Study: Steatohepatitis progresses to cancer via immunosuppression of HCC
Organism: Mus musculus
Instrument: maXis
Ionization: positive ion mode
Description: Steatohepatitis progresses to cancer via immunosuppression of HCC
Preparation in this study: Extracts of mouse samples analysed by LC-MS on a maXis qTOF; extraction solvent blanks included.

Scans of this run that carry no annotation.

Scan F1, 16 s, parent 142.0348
          MZ      rel_int
      80.035           32
     101.010           76
     111.004           71
     119.019          365
     120.020           69
     121.020           49
     123.986           20
     124.024          457
     125.027           44
     137.030          140
     138.031           26
     142.035         1000

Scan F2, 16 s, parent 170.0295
          MZ      rel_int
      86.993           83
      87.995           64
     102.013           70
     105.005          239
     110.008           89
     111.004          122
     112.897           67
     119.020          214
     120.013           58
     123.012          110
     124.025          893
     128.020          144
     129.006           64
     129.998           76
     142.035         1000
     143.013           76
     144.032           67
     146.030          239
     147.013          278
     151.029           70
     151.049           58
     152.031           70
     159.926           80
     160.047          587
     160.951           58
     162.045           52
     166.026           76

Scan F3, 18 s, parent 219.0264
          MZ      rel_int
      90.058           36
      90.979           22
     110.073           26
     114.068           29
     115.038           23
     115.055           35
     115.071           25
     120.071           23
     130.999           45
     140.073           25
     143.020           36
     147.008           42
     147.070           25
     147.111           30
     150.999           23
     158.998           46
     159.074           25
     160.103           23
     161.029           39
     163.027           23
     175.045           44
     177.020           55
     185.031           26
     191.040           28
     192.038           35
     196.015           36
     209.056           30
     219.026         1000

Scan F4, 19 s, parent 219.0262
          MZ      rel_int
      76.037           60
      81.033           64
      86.061          109
      86.976           66
      95.062           64
      98.061           72
     100.905           70
     101.071          128
     129.002          130
     130.005           99
     155.017           64
     155.081          103
     156.071           78
     157.105           74
     160.047           83
     172.091           74
     177.014           70
     182.079           68
     184.068           72
     184.100           99
     200.094          146
     200.130           95
     201.085          163
     202.064          142
     202.104          124
     206.094           68
     209.113           87
     219.026         1000

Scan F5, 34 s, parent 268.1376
          MZ      rel_int
      83.089          115
      85.027           76
      98.029          102
     110.071          112
     132.099           81
     136.077           73
     137.046         1000
     138.018          102
     153.041          112
     161.031          107
     162.074           86
     163.058          174
     167.032           76
     170.051           68
     173.126           65
     178.134           68
     182.097           89
     188.094           89
     191.081           68
     197.056          177
     203.118           73
     209.073           96
     217.995           73
     218.048           96
     237.076           96
     251.142          102
     253.043           68
     266.099           73

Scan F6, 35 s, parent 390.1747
          MZ      rel_int
     123.045           87
     124.049           73
     130.087           43
     132.100           99
     136.075          412
     137.081          114
     162.049           57
     163.058           52
     165.053          402
     166.057           58
     172.091           48
     174.988           49
     182.080         1000
     183.085          103
     194.118           45
     195.058           47
     199.001           52
     199.068           56
     205.056           47
     228.072           72
     275.012           61
     288.935           48
     293.018           45
     310.213           79
     332.118           62
     372.164           48
     373.129           45
     388.185          104

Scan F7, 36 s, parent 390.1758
          MZ      rel_int
      83.867           49
      98.089           41
     111.046           51
     122.058           39
     136.074          350
     137.080          102
     145.050           44
     145.105           55
     147.044          123
     149.026           90
     150.976           59
     163.062           56
     165.053          274
     166.059           60
     180.064           78
     182.080         1000
     183.085           83
     200.055           50
     203.081           39
     221.080           40
     280.119           49
     289.141           43
     293.048           50
     344.153           44
     347.037           65
     371.222           77
     388.148           89
     390.173          141

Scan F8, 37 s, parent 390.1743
          MZ      rel_int
      84.082          109
      85.027           63
      86.095          118
     114.059           90
     119.048           74
     123.050           61
     136.075          410
     137.087           63
     147.044          155
     157.975           73
     162.968           71
     163.059           59
     165.055          548
     180.060           80
     180.097           73
     182.080         1000
     183.079          212
     184.060           63
     185.121           61
     213.068           63
     217.075           65
     217.126           73
     231.009           61
     244.997           74
     258.057           65
     258.993           92
     260.082           67
     388.153          124

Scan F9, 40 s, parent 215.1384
          MZ      rel_int
     106.996          102
     123.044          116
     132.956          655
     149.070          116
     150.971          400
     152.072          200
     155.973          575
     156.100          193
     158.991          120
     160.094          546
     161.069          233
     161.116          127
     169.095          156
     172.983          167
     173.985          316
     174.980          265
     179.083          386
     180.082          120
     186.077          131
     191.970          215
     192.982          589
     196.069          124
     197.090          226
     198.074          116
     207.020          106
     208.085          116
     209.981          480
     215.137         1000

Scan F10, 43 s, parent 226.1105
          MZ      rel_int
      79.023          459
      95.066          412
      97.062          329
      98.975          612
     101.058          435
     110.066          329
     111.041          341
     124.074          353
     125.986          388
     126.055          435
     135.090          341
     139.086          459
     140.004         1000
     146.051          376
     151.083          447
     152.040          353
     167.030          388
     167.068          400
     179.980          353
     180.087          588
     181.139          388
     182.087          447
     184.069          400
     197.009          353
     198.041          365
     200.131          541
     209.125          894
     215.047          424

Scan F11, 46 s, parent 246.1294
          MZ      rel_int
      82.067          123
      88.113          127
      98.976          286
      99.059          116
     102.054          116
     120.086          101
     127.095          116
     130.054          174
     130.085          159
     135.119          101
     163.044          120
     167.110          120
     174.967          112
     175.035          123
     187.108          116
     202.075          116
     206.989          130
     210.116          109
     211.121          174
     219.126          138
     225.120          105
     227.107          225
     228.094          123
     228.117          225
     230.129          254
     232.135          185
     237.122          120
     246.127         1000

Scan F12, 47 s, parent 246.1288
          MZ      rel_int
      84.083          253
      86.099          187
     116.987          137
     117.065          123
     127.034          113
     129.106          137
     129.143          176
     130.084          166
     138.026          127
     140.000          148
     143.971          106
     144.978          106
     146.026           95
     158.012          106
     159.061          190
     163.029           99
     176.120          109
     176.981           99
     180.995          120
     186.021           95
     204.008          166
     209.092          180
     210.070           95
     225.121          127
     232.140          148
     238.058           95
     240.171          123
     246.130         1000
